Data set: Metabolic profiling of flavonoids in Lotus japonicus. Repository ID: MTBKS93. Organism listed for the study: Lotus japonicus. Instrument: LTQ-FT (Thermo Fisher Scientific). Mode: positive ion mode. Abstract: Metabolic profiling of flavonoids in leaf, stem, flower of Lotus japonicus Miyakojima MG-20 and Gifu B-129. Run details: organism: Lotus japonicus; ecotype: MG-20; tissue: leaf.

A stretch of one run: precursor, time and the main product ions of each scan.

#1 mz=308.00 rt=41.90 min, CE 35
"280.96","96"
"279.92","1000"
"266.91","43"
"266.64","32"
"265.83","524"
"246.00","33"
"244.99","230"
"243.96","756"
"237.89","31"
"215.99","27"
"215.77","24"
"208.98","117"
"207.96","82"
"202.94","23"
"201.95","292"
"180.07","38"
"177.01","62"
"174.85","126"

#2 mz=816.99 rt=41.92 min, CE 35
"800.65","47"
"798.99","45"
"798.86","46"
"786.23","59"
"756.27","35"
"736.73","43"
"736.36","67"
"734.36","36"
"655.18","42"
"655.00","33"
"619.02","61"
"535.91","48"
"535.68","54"
"534.80","47"
"533.80","166"
"531.99","41"
"531.79","54"
"459.41","38"
"458.48","38"
"457.64","67"
"457.42","37"
"457.22","41"
"455.64","41"
"443.86","67"
"442.88","35"
"441.91","477"
"440.93","159"
"439.90","1000"
"438.88","88"
"437.90","456"
"347.77","95"
"346.97","55"
"345.87","194"
"343.91","95"
"243.93","52"
"241.96","81"

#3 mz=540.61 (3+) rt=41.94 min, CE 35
"737.70","91"
"737.19","385"
"736.68","810"
"736.27","1000"
"680.26","32"
"680.04","41"
"679.78","40"
"582.63","36"
"526.03","44"
"525.71","71"
"525.37","62"
"523.05","33"
"522.05","46"
"521.27","39"
"521.06","38"
"510.16","55"
"509.63","124"
"497.72","34"
"497.47","26"
"492.09","25"
"491.77","60"
"491.24","176"
"482.10","23"
"404.65","25"
"385.08","42"

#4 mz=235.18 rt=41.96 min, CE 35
"86.97","63"
"85.97","1000"

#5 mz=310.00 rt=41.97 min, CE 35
"283.90","28"
"283.40","35"
"282.89","127"
"281.84","1000"
"280.90","122"
"280.20","25"
"268.94","60"
"268.70","54"
"267.83","622"
"266.84","98"
"265.83","29"
"248.05","23"
"246.94","221"
"245.90","643"
"244.93","175"
"243.93","354"
"243.45","22"
"242.00","24"
"239.93","29"
"224.82","38"
"217.92","33"
"213.03","23"
"210.90","46"
"209.93","55"
"209.00","82"
"207.94","74"
"205.02","24"
"203.91","226"
"202.88","25"
"202.59","24"
"201.93","89"
"201.71","88"
"180.03","27"
"176.91","159"
"174.87","74"
"145.00","25"

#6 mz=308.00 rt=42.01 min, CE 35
"282.09","29"
"281.87","35"
"280.83","98"
"279.91","1000"
"266.89","49"
"266.56","23"
"265.82","608"
"245.96","38"
"245.00","266"
"243.98","973"
"237.86","40"
"222.87","21"
"222.67","23"
"215.86","42"
"209.99","29"
"209.00","128"
"208.01","100"
"202.95","22"
"201.92","382"
"180.03","65"
"176.99","71"
"176.75","45"
"174.82","136"

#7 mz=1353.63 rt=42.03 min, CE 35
"1335.54","101"
"1332.60","109"
"1318.58","92"
"1316.91","66"
"1282.42","87"
"1277.28","57"
"1261.64","86"
"1230.66","63"
"1218.28","178"
"1206.97","1000"
"1180.12","69"
"1125.50","58"
"1044.78","68"
"920.42","67"
"868.92","63"
"838.18","65"
"811.39","78"
"797.02","276"
"781.02","109"
"778.77","78"
"762.94","63"
"736.88","78"
"635.28","93"
"635.01","123"
"634.73","72"
"616.80","295"
"616.06","84"
"599.13","548"
"598.70","169"
"598.48","100"
"587.06","59"
"581.23","286"
"441.12","256"
"423.22","311"
"410.74","67"
"405.54","66"

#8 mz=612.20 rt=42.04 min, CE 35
"593.83","191"
"593.42","103"
"593.12","80"
"592.11","59"
"579.27","87"
"578.24","302"
"575.94","34"
"569.18","153"
"451.18","33"
"450.27","180"
"450.06","179"
"449.14","986"
"448.14","425"
"438.23","37"
"437.14","177"
"436.12","74"
"435.85","71"
"435.16","40"
"414.21","39"
"399.05","184"
"398.18","1000"
"397.14","395"
"369.05","96"
"368.09","81"
"366.15","110"
"365.12","47"
"355.14","34"
"338.23","31"
"337.16","31"
"305.01","281"
"236.96","35"
"236.05","55"
"225.00","34"
"224.00","31"
"196.05","83"
"195.04","111"

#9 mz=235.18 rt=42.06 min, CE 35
"86.93","61"
"85.93","1000"

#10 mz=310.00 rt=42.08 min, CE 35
"282.92","139"
"281.90","1000"
"280.88","137"
"268.89","78"
"267.84","779"
"266.85","70"
"266.65","69"
"265.96","30"
"253.02","23"
"246.95","186"
"245.96","806"
"244.99","230"
"243.99","370"
"239.81","53"
"225.03","21"
"224.75","23"
"218.07","20"
"217.87","24"
"215.99","25"
"211.01","51"
"210.00","95"
"209.11","82"
"208.88","86"
"208.09","68"
"207.88","46"
"203.86","320"
"202.87","70"
"202.02","129"
"201.82","123"
"181.89","22"
"179.99","30"
"179.86","25"
"176.94","273"
"175.82","20"
"174.88","70"

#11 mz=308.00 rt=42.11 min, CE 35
"281.99","22"
"280.98","110"
"279.92","1000"
"266.89","75"
"265.82","607"
"260.99","21"
"245.99","43"
"244.98","260"
"243.95","824"
"239.92","22"
"237.89","34"
"222.86","40"
"216.00","31"
"208.92","117"
"207.96","105"
"202.95","46"
"201.91","278"
"179.95","54"
"176.93","75"
"174.90","148"

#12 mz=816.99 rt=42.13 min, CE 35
"801.18","34"
"786.25","38"
"785.08","40"
"736.05","33"
"718.05","28"
"655.22","31"
"654.97","32"
"653.01","55"
"621.22","39"
"620.16","33"
"618.99","65"
"617.00","29"
"535.82","69"
"534.90","38"
"533.87","150"
"531.95","61"
"457.58","63"
"457.27","33"
"456.88","28"
"455.72","41"
"455.40","48"
"443.81","80"
"442.93","46"
"441.87","520"
"440.82","162"
"439.83","1000"
"438.91","65"
"438.64","52"
"437.90","425"
"347.98","64"
"345.87","158"
"343.94","75"
"343.74","78"
"341.90","31"
"243.96","44"
"242.02","94"

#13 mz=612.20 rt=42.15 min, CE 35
"594.89","56"
"593.86","245"
"593.00","47"
"592.45","42"
"592.18","41"
"579.18","101"
"578.20","351"
"569.28","41"
"451.28","29"
"450.15","184"
"449.13","789"
"448.07","398"
"437.27","63"
"436.97","105"
"436.01","101"
"417.71","56"
"400.04","27"
"399.15","149"
"398.19","1000"
"397.18","411"
"369.09","145"
"368.03","51"
"367.27","36"
"367.06","28"
"366.11","94"
"365.13","49"
"357.04","29"
"356.05","38"
"354.92","37"
"337.09","30"
"304.92","244"
"237.04","40"
"236.12","67"
"195.99","89"
"194.97","142"
"174.00","33"

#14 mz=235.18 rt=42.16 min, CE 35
"86.95","55"
"85.90","1000"

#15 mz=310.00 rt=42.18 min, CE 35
"282.99","108"
"282.82","126"
"281.87","1000"
"280.99","103"
"280.83","111"
"268.77","69"
"267.83","598"
"266.83","64"
"265.99","37"
"265.83","33"
"252.92","21"
"247.88","27"
"246.88","174"
"245.90","610"
"244.91","224"
"243.99","340"
"239.91","28"
"225.08","21"
"224.86","31"
"224.64","31"
"211.00","28"
"209.93","48"
"209.00","60"
"208.27","21"
"207.97","62"
"204.98","38"
"203.84","235"
"202.90","61"
"201.86","120"
"181.89","22"
"179.95","42"
"176.95","184"
"175.95","25"
"174.82","29"

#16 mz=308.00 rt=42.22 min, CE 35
"280.99","108"
"280.83","113"
"279.90","918"
"266.87","77"
"265.87","650"
"244.96","311"
"243.99","1000"
"237.78","32"
"215.87","36"
"209.01","126"
"208.01","62"
"202.80","35"
"201.89","335"
"180.00","34"
"179.79","23"
"176.96","76"
"175.88","21"
"174.91","118"

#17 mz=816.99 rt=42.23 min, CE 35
"785.30","36"
"770.99","36"
"720.68","51"
"655.20","93"
"654.14","47"
"653.10","190"
"652.00","50"
"622.92","34"
"621.05","56"
"620.73","36"
"618.95","43"
"617.09","52"
"538.13","37"
"535.85","54"
"535.68","48"
"533.93","126"
"533.74","122"
"531.87","67"
"459.44","46"
"457.36","75"
"455.43","40"
"443.87","70"
"442.86","41"
"441.91","389"
"440.95","109"
"439.83","1000"
"439.08","49"
"438.82","73"
"437.84","344"
"347.83","75"
"345.88","166"
"344.17","49"
"343.86","128"
"342.01","34"
"243.99","38"
"241.98","59"

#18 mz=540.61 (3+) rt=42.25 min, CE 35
"737.76","45"
"737.19","276"
"736.71","775"
"736.36","1000"
"680.03","22"
"679.75","35"
"582.64","50"
"555.09","21"
"525.57","76"
"521.00","20"
"510.03","44"
"509.77","66"
"509.41","111"
"498.25","35"
"497.65","37"
"491.24","154"
"481.94","35"

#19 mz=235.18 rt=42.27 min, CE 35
"86.97","56"
"85.96","1000"

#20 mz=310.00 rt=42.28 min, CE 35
"282.91","80"
"281.92","1000"
"280.94","145"
"268.99","57"
"268.83","56"
"267.91","641"
"266.94","93"
"265.90","27"
"247.00","204"
"246.05","725"
"245.00","248"
"244.00","324"
"239.91","60"
"211.02","44"
"210.03","46"
"208.98","86"
"207.96","62"
"203.93","243"
"202.94","42"
"201.97","173"
"180.09","43"
"176.88","155"
"174.89","49"

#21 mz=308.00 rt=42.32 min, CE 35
"280.92","136"
"279.91","1000"
"266.88","90"
"265.86","601"
"245.01","259"
"243.95","936"
"238.00","24"
"222.96","39"
"215.91","24"
"209.01","116"
"208.02","115"
"202.78","25"
"201.90","409"
"179.94","43"
"176.97","87"
"174.91","122"

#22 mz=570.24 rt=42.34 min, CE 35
"559.59","56"
"551.70","65"
"548.88","64"
"548.45","66"
"543.24","69"
"542.84","114"
"542.26","229"
"541.89","639"
"541.24","1000"
"528.80","88"
"506.23","79"
"491.72","98"
"491.55","81"
"483.44","65"
"482.52","79"
"463.04","59"
"460.01","91"
"441.40","64"
"425.90","64"
"425.62","191"
"424.68","905"
"424.04","145"
"408.78","63"
"408.08","117"
"407.81","177"
"406.80","786"
"394.07","59"
"389.85","59"
"389.03","417"
"388.78","430"
"370.68","65"
"302.81","129"
"260.75","91"
"249.80","75"
"248.78","401"
"230.95","490"

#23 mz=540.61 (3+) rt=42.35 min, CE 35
"738.28","23"
"737.77","81"
"737.26","325"
"736.73","562"
"736.30","1000"
"680.31","42"
"679.78","40"
"626.24","23"
"582.58","34"
"526.14","23"
"525.74","90"
"525.46","71"
"523.12","30"
"521.90","23"
"510.48","32"
"510.17","61"
"509.85","74"
"509.52","84"
"498.62","21"
"498.41","21"
"497.57","40"
"492.13","23"
"491.67","78"
"491.40","100"
"491.13","133"
"475.15","21"

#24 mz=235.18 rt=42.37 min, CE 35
"86.95","55"
"85.92","1000"

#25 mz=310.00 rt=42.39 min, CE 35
"282.87","80"
"281.92","1000"
"280.91","161"
"268.99","71"
"268.83","63"
"267.83","609"
"266.90","60"
"265.82","23"
"246.91","166"
"245.94","726"
"244.97","188"
"243.97","341"
"241.94","23"
"239.83","43"
"224.87","28"
"210.96","43"
"209.98","47"
"209.01","83"
"207.96","60"
"204.88","25"
"203.84","196"
"202.86","39"
"202.68","25"
"201.91","102"
"179.94","44"
"176.92","126"
"174.94","35"
"174.73","33"

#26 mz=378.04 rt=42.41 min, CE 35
"310.90","113"
"309.86","1000"
"308.86","143"
"307.81","37"

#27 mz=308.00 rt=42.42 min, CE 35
"289.92","21"
"281.97","32"
"280.95","119"
"279.90","1000"
"266.81","98"
"265.82","685"
"246.04","46"
"245.78","30"
"245.00","211"
"243.91","918"
"238.00","51"
"237.83","56"
"209.92","29"
"208.96","93"
"207.90","115"
"202.93","48"
"201.87","346"
"179.98","45"
"176.94","67"
"174.84","135"

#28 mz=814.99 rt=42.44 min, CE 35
"804.40","37"
"796.34","43"
"796.05","29"
"772.15","30"
"737.69","26"
"687.03","37"
"652.04","39"
"650.99","58"
"633.81","26"
"620.92","28"
"619.18","50"
"618.94","51"
"616.99","79"
"535.76","34"
"534.86","27"
"533.99","82"
"533.77","100"
"532.89","42"
"532.02","88"
"531.80","91"
"457.73","45"
"457.41","73"
"457.09","35"
"456.49","30"
"455.57","61"
"441.88","218"
"440.88","78"
"439.82","1000"
"438.93","136"
"437.83","855"
"347.83","30"
"345.89","164"
"343.86","164"
"243.90","47"
"242.03","70"
"241.79","79"

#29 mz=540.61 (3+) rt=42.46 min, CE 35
"808.10","25"
"738.17","24"
"737.28","304"
"736.72","905"
"736.32","1000"
"680.86","29"
"680.28","54"
"679.92","38"
"626.32","28"
"582.84","51"
"582.55","54"
"555.21","24"
"529.46","24"
"526.09","42"
"525.72","97"
"525.16","35"
"524.13","32"
"523.12","22"
"521.24","21"
"520.40","34"
"509.84","121"
"509.51","149"
"498.23","50"
"497.64","53"
"492.21","32"
"491.77","57"
"491.21","188"
"483.71","27"
"483.59","28"
"481.90","22"
"480.49","29"
"456.36","23"
"456.07","38"
"406.96","21"
"365.01","27"
"363.08","32"

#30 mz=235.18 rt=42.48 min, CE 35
"86.98","53"
"85.97","1000"

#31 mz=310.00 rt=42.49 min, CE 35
"282.95","131"
"281.92","1000"
"280.93","118"
"268.83","87"
"267.83","645"
"266.91","84"
"265.95","37"
"252.96","33"
"246.88","161"
"245.96","614"
"244.99","186"
"243.95","299"
"239.95","29"
"224.95","24"
"210.91","50"
"209.97","62"
"209.07","74"
"208.01","53"
"204.91","39"
"203.88","206"
"202.95","22"
"202.73","24"
"201.90","135"
"181.96","21"
"179.91","33"
"176.91","122"
"174.94","52"

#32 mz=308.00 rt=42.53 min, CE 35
"281.35","24"
"280.92","124"
"279.95","1000"
"266.94","51"
"266.71","52"
"265.86","758"
"245.92","32"
"244.96","219"
"243.91","975"
"237.90","44"
"222.99","24"
"216.12","32"
"215.90","37"
"209.03","142"
"207.97","100"
"202.92","29"
"201.91","379"
"179.96","46"
"176.87","85"
"174.86","130"

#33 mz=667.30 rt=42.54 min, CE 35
"636.13","390"
"635.13","1000"
"618.09","25"
"617.14","81"
"591.13","42"
"511.23","28"
"510.97","22"
"510.10","110"
"496.96","23"
"495.91","70"
"478.11","32"
"453.17","41"
"452.14","141"

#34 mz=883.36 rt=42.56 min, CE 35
"866.05","58"
"865.11","152"
"863.22","32"
"852.21","457"
"851.17","1000"
"850.16","26"
"849.35","28"
"849.04","44"
"848.45","21"
"847.10","20"
"834.08","21"
"833.92","23"
"833.16","50"
"829.76","26"
"761.09","144"
"760.10","253"
"742.18","21"
"729.10","122"
"728.13","257"
"709.97","24"
"708.41","40"
"708.14","55"
"707.08","189"
"705.30","37"
"705.07","38"
"688.97","21"
"676.13","76"
"675.13","290"
"658.20","81"
"657.15","170"
"621.13","38"
"587.13","23"
"584.30","38"
"552.05","42"

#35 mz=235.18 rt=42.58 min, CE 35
"194.91","22"
"87.00","66"
"85.92","1000"

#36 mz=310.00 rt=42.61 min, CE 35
"282.96","109"
"281.86","1000"
"280.91","121"
"268.97","40"
"268.73","42"
"267.86","665"
"266.85","66"
"253.00","23"
"246.94","131"
"245.96","677"
"245.07","173"
"244.89","172"
"243.95","308"
"239.95","40"
"224.85","38"
"211.01","55"
"210.03","70"
"209.01","87"
"208.18","50"
"208.01","53"
"204.90","40"
"203.90","227"
"202.89","42"
"201.89","110"
"179.91","50"
"176.95","140"
"174.97","52"

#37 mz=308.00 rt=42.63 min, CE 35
"286.97","21"
"281.95","27"
"280.97","98"
"279.91","1000"
"266.78","62"
"265.77","636"
"246.01","48"
"245.00","288"
"243.91","967"
"239.82","21"
"237.84","55"
"222.78","29"
"215.92","25"
"210.05","28"
"209.00","101"
"207.91","108"
"201.86","335"
"180.04","38"
"179.86","28"
"176.99","96"
"174.83","139"

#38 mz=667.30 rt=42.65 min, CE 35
"636.09","354"
"635.13","1000"
"618.26","30"
"618.01","32"
"617.17","90"
"592.08","23"
"591.09","30"
"511.16","44"
"510.12","73"
"509.92","74"
"496.92","20"
"495.91","81"
"478.15","28"
"477.91","20"
"453.09","42"
"452.13","146"

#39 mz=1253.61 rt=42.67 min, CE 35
"1236.82","300"
"1232.43","325"
"1217.35","317"
"1189.40","313"
"1121.11","894"
"1120.85","906"
"1120.59","482"
"1107.20","737"
"1106.96","897"
"1081.46","335"
"975.07","636"
"974.67","667"
"959.18","283"
"940.80","273"
"935.21","287"
"819.05","371"
"818.02","310"
"794.94","380"
"783.08","493"
"782.83","629"
"764.95","441"
"764.65","567"
"633.02","381"
"621.09","291"
"620.88","354"
"618.96","913"
"615.00","265"
"614.82","285"
"603.05","490"
"601.03","390"
"475.01","383"
"457.26","451"
"457.01","773"
"456.60","267"
"439.09","1000"
"421.22","385"

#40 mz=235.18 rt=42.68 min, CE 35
"86.91","54"
"85.91","1000"
